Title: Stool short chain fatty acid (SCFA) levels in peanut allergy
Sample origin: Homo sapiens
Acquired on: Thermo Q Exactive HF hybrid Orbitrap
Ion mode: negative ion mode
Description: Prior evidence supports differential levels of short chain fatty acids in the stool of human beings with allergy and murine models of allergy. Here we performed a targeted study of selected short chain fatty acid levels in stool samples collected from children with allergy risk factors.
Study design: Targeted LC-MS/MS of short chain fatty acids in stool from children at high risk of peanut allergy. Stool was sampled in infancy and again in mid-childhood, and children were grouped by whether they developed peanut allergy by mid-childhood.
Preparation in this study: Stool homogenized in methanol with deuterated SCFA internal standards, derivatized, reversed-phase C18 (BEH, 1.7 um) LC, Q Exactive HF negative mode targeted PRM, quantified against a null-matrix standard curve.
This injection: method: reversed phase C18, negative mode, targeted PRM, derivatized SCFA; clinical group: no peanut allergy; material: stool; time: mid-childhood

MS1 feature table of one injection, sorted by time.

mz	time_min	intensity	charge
324.942	6.51	6.3e3	-
259.013	6.52	8.2e3	-
243.010	6.52	6.3e3	-
252.098	6.52	1.5e4	-
235.990	6.52	7.7e3	-
219.845	6.52	7.6e3	-
209.012	6.52	6.8e3	-
222.919	6.52	6.1e3	-
181.015	6.53	1.1e4	-
201.112	6.53	6.7e3	-
398.886	6.53	6.7e3	-
164.045	6.53	6.5e3	-
282.949	6.53	6.5e3	-
267.923	6.53	7.4e3	-
168.948	6.53	6.9e3	-
356.940	6.53	6.6e3	-
151.039	6.53	6.3e3	-
150.885	6.53	6.0e3	-
206.056	6.54	1.6e4	-
268.920	6.54	6.8e3	-
160.891	6.54	8.4e3	-
152.924	6.54	5.9e3	-
354.105	6.55	8.5e3	-
209.918	6.55	6.5e3	-
373.904	6.55	6.2e3	-
266.078	6.56	6.2e3	-
301.905	6.56	5.9e3	-
179.034	6.56	1.1e4	-
325.129	6.56	6.5e3	-
292.113	6.56	6.3e3	-
336.040	6.57	5.8e3	-
175.060	6.57	7.6e3	-
239.092	6.57	6.7e3	-
289.890	6.57	5.8e3	-
390.874	6.58	6.8e3	-
199.097	6.58	2.0e4	-
271.118	6.58	1.2e4	-
279.954	6.58	6.8e3	-
174.914	6.59	1.8e4	-
444.890	6.59	6.6e3	-
366.874	6.60	7.5e3	-
244.939	6.60	7.1e3	-
387.148	6.60	6.8e3	-
204.966	6.60	6.7e3	-
329.106	6.60	6.4e3	-
385.938	6.61	7.9e3	-
168.948	6.61	6.7e3	-
176.899	6.61	6.7e3	-
400.110	6.61	8.8e3	-
287.905	6.61	6.8e3	-
371.153	6.61	5.8e3	-
277.066	6.62	1.3e4	-
165.893	6.62	1.2e4	-
286.908	6.62	9.3e3	-
379.089	6.63	2.3e4	-
399.919	6.63	9.4e3	-
318.952	6.63	5.9e3	-
188.100	6.64	2.2e4	-
163.039	6.64	7.0e3	-
231.862	6.64	6.5e3	-
152.882	6.64	5.9e3	-
239.122	6.64	5.9e3	-
315.090	6.64	1.7e4	-
352.070	6.64	1.7e4	-
384.081	6.64	8.6e3	-
280.093	6.64	6.6e3	-
266.994	6.65	9.2e3	-
181.016	6.65	8.8e3	-
387.148	6.65	8.1e3	-
325.129	6.65	7.1e3	-
289.905	6.65	6.7e3	-
299.934	6.66	1.0e4	-
281.009	6.66	7.0e3	-
255.010	6.66	6.5e3	-
309.963	6.66	1.2e4	-
211.045	6.66	1.2e4	-
289.890	6.66	6.4e3	-
233.917	6.67	6.1e3	-
255.085	6.67	5.9e3	-
329.110	6.67	1.4e4	-
324.942	6.67	7.4e3	-
302.091	6.67	7.0e3	-
161.044	6.67	6.1e3	-
217.071	6.68	5.7e3	-
155.143	6.68	8.5e3	-
207.975	6.68	6.1e3	-
160.914	6.69	1.5e4	-
400.909	6.69	8.5e3	-
259.118	6.69	6.2e3	-
313.880	6.69	5.8e3	-
190.887	6.69	7.8e3	-
320.870	6.69	6.0e3	-
432.236	6.70	2.3e4	1
386.231	6.70	2.0e4	-
448.218	6.70	1.6e4	-
422.207	6.70	1.6e4	-
249.031	6.70	7.9e3	-
168.948	6.70	7.5e3	-
373.132	6.70	6.7e3	-
432.865	6.70	6.2e3	-
234.051	6.70	1.2e4	-
357.137	6.70	6.6e3	-
217.107	6.70	6.6e3	-
384.893	6.70	6.6e3	-
385.223	6.71	1.7e4	-
181.015	6.71	1.1e4	-
269.085	6.71	6.9e3	-
345.863	6.71	6.4e3	-
179.034	6.71	6.0e3	-
174.996	6.71	1.7e4	-
242.875	6.71	6.1e3	-
390.874	6.72	6.3e3	-
238.046	6.73	1.3e4	-
320.088	6.73	7.1e3	-
231.123	6.73	5.9e3	-
427.151	6.73	7.4e3	-
313.129	6.73	6.0e3	-
231.087	6.74	1.9e4	-
210.983	6.74	8.2e3	-
172.867	6.74	6.8e3	-
173.044	6.74	6.4e3	-
278.114	6.74	1.7e4	-
169.832	6.74	1.1e4	-
172.829	6.74	6.4e3	-
216.888	6.75	5.7e3	-
384.862	6.75	6.1e3	-
160.914	6.76	1.3e4	-
259.013	6.76	6.7e3	-
197.922	6.76	6.5e3	-
174.084	6.76	6.4e3	-
215.066	6.76	5.9e3	-
268.920	6.76	6.2e3	-
355.126	6.76	8.0e3	-
159.964	6.77	6.0e3	-
213.037	6.77	6.0e3	-
292.130	6.77	2.2e4	-
385.938	6.77	8.5e3	-
322.892	6.77	6.0e3	-
180.911	6.77	6.0e3	-
198.922	6.78	7.6e3	-
164.045	6.78	6.2e3	-
207.975	6.78	6.1e3	-
155.873	6.78	6.0e3	-
373.132	6.78	5.7e3	-
154.013	6.78	1.2e4	-
319.104	6.78	1.1e4	-
313.880	6.78	6.2e3	-
251.089	6.79	6.8e3	-
181.016	6.79	9.5e3	-
150.885	6.79	7.6e3	-
199.001	6.79	6.3e3	-
279.954	6.79	5.9e3	-
373.904	6.79	5.9e3	-
212.019	6.80	2.5e4	-
174.997	6.80	1.5e4	-
335.099	6.80	1.0e4	-
225.112	6.80	7.2e3	-
267.886	6.80	6.6e3	-
318.951	6.80	6.5e3	-
242.875	6.81	5.9e3	-
369.860	6.81	6.0e3	-
487.169	6.82	1.9e4	-
397.130	6.82	6.2e3	-
317.088	6.82	6.2e3	-
171.101	6.82	9.9e3	-
230.111	6.84	9.2e3	-
341.110	6.84	1.3e4	-
165.029	6.84	8.5e3	-
357.137	6.84	6.8e3	-
198.922	6.84	6.6e3	-
163.896	6.84	2.6e4	-
247.889	6.84	9.5e3	-
279.954	6.84	6.7e3	-
315.144	6.84	6.5e3	-
368.919	6.84	5.9e3	-
257.139	6.85	9.8e3	-
437.848	6.85	7.4e3	-
320.890	6.86	9.5e3	-
176.816	6.86	7.6e3	-
384.874	6.86	6.5e3	-
352.911	6.86	6.3e3	-
249.918	6.86	6.1e3	-
246.886	6.86	1.2e4	-
324.942	6.86	7.0e3	-
297.095	6.86	6.8e3	-
197.807	6.86	5.8e3	-
160.914	6.87	1.5e4	-
235.990	6.87	8.3e3	-
426.848	6.87	7.5e3	-
174.996	6.88	2.0e4	-
249.009	6.88	1.4e4	-
183.026	6.88	1.2e4	-
337.888	6.88	9.9e3	-
438.873	6.88	1.2e4	-
193.050	6.88	9.2e3	-
162.911	6.89	1.9e4	-
200.985	6.89	1.8e4	-
201.905	6.89	1.4e4	-
286.969	6.89	1.2e4	-
469.912	6.89	1.0e4	-
